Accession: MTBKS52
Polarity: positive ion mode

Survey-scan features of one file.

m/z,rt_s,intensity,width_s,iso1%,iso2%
116.070,91,1.2e1,7,-,-
314.979,91,1.0e1,4,-,-
338.096,92,4.1e1,4,-,-
335.955,92,2.6e1,5,-,-
673.185,92,3.9e1,6,-,-
263.965,92,2.3e1,7,-,-
148.065,92,2.1e1,6,-,-
229.157,93,4.9e1,4,-,-
141.964,95,5.1e1,4,-,-
381.091,95,5.0e1,3,-,-
113.964,95,2.3e1,3,-,-
102.094,95,1.7e1,9,-,-
246.152,95,1.1e1,5,-,-
276.000,95,1.3e1,3,-,-
229.980,96,1.0e1,3,-,-
228.974,96,3.3e1,7,-,-
277.034,96,2.0e1,5,-,-
211.973,98,2.5e1,4,-,-
256.128,98,2.0e1,5,-,-
275.995,98,1.2e1,3,-,-
127.040,99,1.3e1,11,-,-
148.060,99,1.6e1,8,-,-
169.022,100,1.4e1,4,-,-
113.967,101,2.4e1,9,-,-
143.039,101,1.2e1,9,-,-
157.017,102,1.5e1,5,-,-
143.960,102,1.5e1,11,-,-
229.154,103,1.9e1,4,-,-
114.971,103,1.1e1,6,-,-
113.040,104,1.2e1,4,-,-
381.075,106,1.7e1,2,-,-
172.060,107,1.0e1,5,-,-
348.073,108,3.0e1,3,-,-
158.965,108,2.9e1,6,-,-
121.067,108,1.7e1,6,-,-
337.085,108,1.0e1,5,-,-
696.085,109,3.7e1,3,-,-
313.572,109,1.9e1,3,-,-
556.147,109,1.8e1,3,-,-
130.972,109,1.4e1,14,-,-
645.182,109,3.7e1,3,-,-
385.093,109,3.0e1,3,-,-
190.070,109,1.8e1,4,-,-
128.954,109,1.4e1,8,-,-
385.085,110,3.1e1,4,-,-
158.962,110,2.2e1,3,-,-
189.958,112,1.9e1,3,-,-
666.072,112,3.9e1,5,-,-
119.050,112,3.8e1,4,-,-
104.108,112,1.2e1,6,-,-
269.565,112,1.1e1,5,-,-
304.155,112,1.1e1,5,-,-
524.205,113,3.8e1,3,-,-
213.986,113,3.3e1,3,-,-
275.570,113,3.1e1,3,-,-
668.081,113,1.4e1,3,-,-
355.080,113,6.0e1,3,-,-
290.979,113,3.3e1,4,-,-
298.569,113,3.1e1,4,-,-
279.105,114,2.2e1,3,-,-
170.040,115,2.6e1,4,-,-
142.055,115,1.2e1,4,-,-
121.067,118,2.3e1,3,-,-
219.137,119,4.4e1,4,-,-
247.131,119,3.6e1,4,-,-
102.095,120,1.9e1,8,-,-
322.086,120,1.7e1,3,-,-
143.963,120,1.1e1,7,-,-
233.152,121,4.8e1,3,-,-
116.073,122,2.9e1,5,-,-
474.222,122,2.7e1,4,-,-
153.066,122,2.3e1,2,-,-
322.080,122,1.3e1,5,-,-
435.208,123,1.5e1,3,-,-
307.075,123,1.3e1,3,-,-
102.089,123,1.2e1,4,-,-
136.078,124,1.3e1,3,-,-
261.150,126,5.7e1,2,-,-
422.114,129,2.9e1,2,-,-
111.019,129,1.8e1,5,-,-
333.182,129,1.5e1,4,-,-
158.965,129,3.9e1,15,-,-
111.025,129,1.5e1,7,-,-
478.107,130,3.5e1,4,-,-
464.087,130,1.4e1,4,-,-
221.088,131,1.9e1,4,-,-
568.140,131,4.7e1,4,-,-
203.091,131,1.9e1,4,-,-
241.160,131,1.4e1,5,-,-
481.109,132,2.4e1,5,-,-
574.142,132,1.5e1,3,-,-
130.970,132,2.4e1,20,-,-
155.005,133,1.9e1,5,-,-
303.176,133,1.1e1,3,-,-
158.007,133,1.5e1,8,-,-
288.207,133,1.4e1,6,-,-
269.118,134,4.2e1,5,-,-
137.066,135,1.1e1,4,-,-
160.077,135,3.2e1,3,-,-
111.022,135,1.2e1,5,-,-
151.095,136,2.2e1,3,-,-
239.108,136,2.4e1,3,-,-
132.103,136,1.0e1,4,-,-
347.206,137,1.7e1,5,-,-
158.001,137,1.4e1,8,-,-
102.093,138,2.1e1,24,-,-
185.980,138,1.6e1,3,-,-
253.118,138,1.6e1,3,-,-
538.139,139,5.2e1,3,-,-
128.957,139,2.2e1,6,-,-
388.226,140,2.1e1,3,-,-
283.134,140,5.1e1,3,-,-
111.018,140,1.5e1,3,-,-
186.963,141,1.7e1,4,-,-
326.181,142,1.0e1,3,-,-
162.028,142,1.0e1,7,-,-
179.053,143,2.3e1,5,-,-
111.019,144,1.1e1,7,-,-
121.093,145,1.4e1,4,-,-
113.967,145,5.0e1,31,-,-
305.121,145,2.1e1,4,-,-
179.048,146,2.1e1,3,-,-
158.964,146,4.5e1,23,-,-
166.084,146,1.2e1,5,-,-
120.081,146,1.1e1,4,-,-
155.001,147,2.3e1,5,-,-
375.198,147,1.8e1,4,-,-
138.059,147,1.7e1,2,-,-
158.003,149,1.6e1,6,-,-
128.954,149,3.0e1,7,-,-
452.164,149,2.1e1,4,-,-
116.071,150,2.3e1,4,-,-
376.177,151,1.2e1,2,-,-
130.967,152,2.5e1,6,-,-
149.062,153,4.4e1,3,-,-
186.958,153,1.3e1,4,-,-
745.381,153,2.6e1,5,-,-
452.183,154,3.7e1,4,-,-
188.044,154,2.6e1,3,-,-
195.129,155,1.9e1,3,-,-
215.155,155,1.0e1,3,-,-
155.011,155,2.4e1,3,-,-
185.985,156,1.3e1,5,-,-
130.971,157,2.5e1,7,-,-
359.232,157,1.7e1,3,-,-
155.002,158,2.6e1,3,-,-
186.964,158,1.8e1,4,-,-
422.162,158,3.3e1,2,-,-
370.003,159,5.3e1,3,-,-
137.024,159,1.9e1,3,-,-
132.101,159,1.4e1,4,-,-
261.049,159,3.8e1,3,-,-
385.118,159,3.5e1,3,-,-
171.068,159,2.3e1,3,-,-
111.021,159,1.7e1,12,-,-
195.127,160,2.8e1,4,-,-
102.094,160,2.1e1,11,-,-
120.076,161,1.2e1,2,-,-
441.156,162,4.9e1,2,-,-
202.113,162,3.1e1,3,-,-
132.106,163,1.1e1,7,-,-
281.157,164,4.2e1,3,-,-
128.957,164,2.6e1,7,-,-
114.972,165,1.3e1,5,-,-
112.020,165,1.1e1,4,-,-
246.151,165,3.4e1,2,-,-
158.964,166,5.3e1,23,-,-
102.094,166,1.8e1,3,-,-
186.960,166,2.0e1,5,-,-
102.090,166,1.8e1,7,-,-
158.085,166,1.2e1,3,-,-
143.120,167,1.2e1,4,-,-
322.210,167,1.7e1,4,-,-
120.086,168,1.2e1,3,-,-
128.951,168,2.7e1,7,-,-
130.967,169,2.7e1,29,-,-
132.106,170,2.7e1,3,-,-
115.959,170,1.0e1,4,-,-
111.022,172,1.6e1,8,-,-
816.416,172,1.0e1,4,-,-
288.196,173,2.0e1,3,-,-
235.146,174,5.1e1,3,-,-
319.138,176,3.9e1,4,-,-
135.106,176,3.4e1,2,-,-
111.021,176,1.9e1,14,-,-
302.216,177,1.3e1,3,-,-
201.011,177,1.0e1,6,-,-
186.956,178,1.7e1,7,-,-
146.061,181,1.9e1,3,-,-
298.101,183,4.8e1,4,-,-
128.954,185,2.8e1,9,-,-
130.011,185,1.0e1,3,-,-
154.999,186,1.9e1,4,-,-
230.161,187,1.3e1,4,-,-
114.975,187,1.2e1,9,-,-
700.153,188,1.1e1,4,-,-
130.971,189,2.7e1,4,-,-
111.021,189,2.0e1,11,-,-
186.959,189,1.9e1,9,-,-
116.070,189,1.2e1,4,-,-
112.016,189,1.1e1,9,-,-
128.951,190,2.3e1,8,-,-
201.013,190,1.1e1,10,-,-
223.114,191,4.5e1,3,-,-
209.100,191,2.6e1,2,-,-
261.153,191,1.1e1,4,-,-
146.065,192,3.5e1,4,-,-
192.067,192,2.7e1,4,-,-
593.197,192,5.5e1,2,-,-
145.965,192,1.1e1,4,-,-
484.048,193,2.3e1,2,-,-
140.050,193,1.8e1,3,-,-
115.968,193,1.1e1,2,-,-
207.070,193,3.4e1,3,-,-
130.971,194,3.1e1,7,-,-
599.167,194,2.5e1,5,-,-
743.206,194,1.6e1,3,-,-
155.003,198,2.7e1,8,-,-
158.003,198,1.8e1,6,-,-
420.142,198,2.1e1,3,-,-
112.018,199,1.3e1,2,-,-
460.244,199,1.3e1,3,-,-
201.008,199,1.2e1,5,-,-
232.180,200,3.8e1,2,-,-
757.217,200,3.7e1,2,-,-
227.166,201,3.5e1,5,-,-
102.093,201,2.3e1,6,-,-
130.966,201,2.5e1,8,-,-
581.148,202,2.6e1,5,-,-
145.090,202,1.5e1,4,-,-
111.983,202,1.1e1,4,-,-
259.115,202,2.6e1,5,-,-
113.966,203,5.8e1,71,-,-
190.057,203,2.9e1,5,-,-
100.510,203,9.3e0,8,-,-
111.019,204,1.8e1,8,-,-
158.966,204,5.5e1,3,-,-
341.146,204,2.0e1,4,-,-
110.023,207,1.0e1,6,-,-
147.048,207,3.2e1,5,-,-
787.230,208,4.4e1,3,-,-
158.964,209,5.6e1,23,-,-
130.969,210,3.2e1,18,-,-
128.953,211,2.9e1,15,-,-
433.234,211,2.5e1,2,-,-
111.021,211,2.6e1,9,-,-
259.109,212,3.0e1,3,-,-
155.006,212,2.2e1,4,-,-
233.985,213,2.8e1,3,-,-
127.075,213,5.6e1,3,-,-
457.111,213,5.1e1,4,-,-
342.182,213,4.3e1,3,-,-
437.173,213,2.7e1,6,-,-
439.192,214,2.3e1,3,-,-
112.018,214,1.0e1,12,-,-
245.191,214,3.0e1,2,-,-
147.044,214,2.5e1,5,-,-
186.959,214,1.8e1,5,-,-
155.001,215,2.8e1,3,-,-
458.096,215,1.1e1,2,-,-
182.968,215,1.0e1,3,-,-
635.070,216,3.4e1,2,-,-
603.123,216,2.9e1,3,-,-
111.023,216,2.1e1,6,-,-
1215.210,216,5.3e1,3,-,-
1796.353,216,1.5e1,2,-,-
338.551,217,1.9e1,3,-,-
481.116,217,1.0e1,6,-,-
130.159,218,3.5e1,4,-,-
727.205,219,4.5e1,3,-,-
185.990,219,1.0e1,2,-,-
111.019,221,2.8e1,6,-,-
112.019,221,9.2e0,7,-,-
773.218,222,5.4e1,3,-,-
155.001,222,2.8e1,5,-,-
182.979,223,1.4e1,4,-,-
744.199,223,2.7e1,4,-,-
112.963,223,9.7e0,6,-,-
668.329,224,1.8e1,4,-,-
110.018,224,1.2e1,7,-,-
606.318,224,1.1e1,5,-,-
667.839,225,2.9e1,3,-,-
112.020,226,1.1e1,12,-,-
1796.364,227,3.4e1,2,-,-
619.109,227,2.5e1,4,-,-
683.083,227,1.8e1,3,-,-
1199.256,227,1.3e1,3,-,-
1212.211,227,1.3e1,6,-,-
680.076,228,5.8e1,5,-,-
1794.337,228,3.0e1,3,-,-
1183.278,228,2.7e1,3,-,-
338.548,228,2.6e1,5,62,-
318.209,228,2.3e1,3,-,-
724.067,228,2.0e1,5,-,-
925.162,228,1.4e1,4,-,-
685.079,228,1.2e1,4,-,-
629.134,228,1.4e1,5,-,-
207.071,229,1.4e1,5,-,-
349.154,229,1.4e1,3,-,-
620.088,231,1.0e1,6,-,-
1217.215,231,2.5e1,3,-,-
634.555,231,1.6e1,6,-,-
1200.220,232,3.0e1,3,-,-
422.163,232,6.0e1,3,-,-
593.128,232,1.9e1,3,-,-
445.114,233,1.5e1,2,-,-
773.224,233,1.5e1,6,-,-
436.176,233,1.4e1,3,-,-
588.177,233,1.0e1,4,-,-
442.123,234,2.6e1,4,-,-
463.191,234,2.1e1,3,-,-
644.160,235,4.7e1,4,32,-
649.111,235,3.0e1,4,-,-
333.040,235,2.5e1,3,-,-
155.003,237,2.2e1,5,-,-
641.274,237,2.0e1,2,-,-
758.217,238,3.1e1,3,-,-
325.136,238,2.8e1,3,-,-
128.952,238,2.9e1,11,-,-
158.005,238,1.2e1,3,-,-
110.021,239,1.5e1,8,-,-
596.174,240,5.6e1,3,49,-
207.142,240,2.8e1,2,-,-
632.968,240,1.4e1,5,-,-
580.135,240,1.1e1,6,-,-
186.962,241,1.9e1,3,-,-
610.268,241,5.5e1,3,-,-
653.804,242,3.4e1,3,-,-
660.813,242,3.3e1,3,-,-
416.229,242,3.3e1,4,-,-
416.237,242,4.1e1,4,-,-
664.076,243,5.0e1,4,-,-
667.091,243,2.5e1,3,-,-
1184.229,243,5.1e1,2,-,-
1151.275,243,3.1e1,2,-,-
1976.545,243,2.1e1,2,-,-
665.072,244,3.7e1,3,-,-
431.243,245,1.9e1,3,-,-
436.012,246,2.9e1,4,-,-
431.097,247,5.7e1,3,-,-
471.094,247,2.2e1,3,-,-
691.324,248,2.7e1,3,-,-
445.119,249,2.2e1,3,-,-
775.201,249,2.1e1,3,-,-
201.007,249,1.3e1,10,-,-
1695.466,249,2.9e1,3,-,-
618.582,249,1.4e1,5,-,-
604.098,249,1.1e1,4,-,-
664.070,250,4.4e1,3,-,-
610.278,250,3.2e1,4,-,-
1151.264,250,2.7e1,3,-,-
1747.385,250,2.6e1,4,-,-
665.089,250,3.7e1,5,-,-
603.107,250,3.6e1,4,-,-
581.148,251,2.4e1,4,-,-
199.062,251,1.5e1,3,-,-
102.095,252,1.4e1,5,-,-
111.985,252,1.1e1,6,-,-
757.222,253,3.4e1,3,-,-
577.148,253,2.2e1,2,-,-
634.227,253,4.2e1,4,-,-
113.966,254,4.9e1,25,-,-
449.108,257,4.5e1,4,-,-
618.152,257,2.0e1,3,-,-
738.062,257,1.5e1,3,-,-
261.067,257,9.5e0,4,-,-
633.129,257,3.6e1,3,-,-
529.044,257,3.5e1,3,-,-
946.172,257,1.3e1,3,-,-
636.259,258,3.9e1,3,-,-
317.061,258,1.9e1,2,-,-
694.074,258,1.5e1,3,-,-
536.232,258,4.1e1,4,-,-
581.148,259,1.6e1,5,-,-
577.171,259,3.6e1,3,-,-
613.150,259,1.0e1,4,-,-
679.872,259,1.0e1,4,-,-
111.021,261,3.1e1,9,-,-
816.237,261,2.2e1,3,-,-
611.157,261,5.4e1,6,-,-
579.168,261,2.3e1,5,-,-
900.127,262,1.1e1,3,-,-
102.092,262,2.4e1,11,-,-
110.020,262,1.4e1,10,-,-
779.188,263,4.1e1,4,-,-
202.091,263,4.1e1,3,-,-
812.131,263,3.4e1,2,-,-
760.645,263,4.3e1,4,-,-
594.134,263,1.9e1,4,-,-
236.186,264,1.0e1,2,-,-
1544.412,264,3.1e1,3,-,-
1434.303,264,2.3e1,2,-,-
663.114,264,1.6e1,4,-,-
376.091,264,1.5e1,3,-,-
801.190,265,5.6e1,3,-,-
647.168,265,4.2e1,5,-,-
624.594,265,2.9e1,2,-,-
1304.255,265,2.8e1,3,-,-
649.143,265,2.4e1,3,-,-
801.176,265,4.9e1,5,-,-
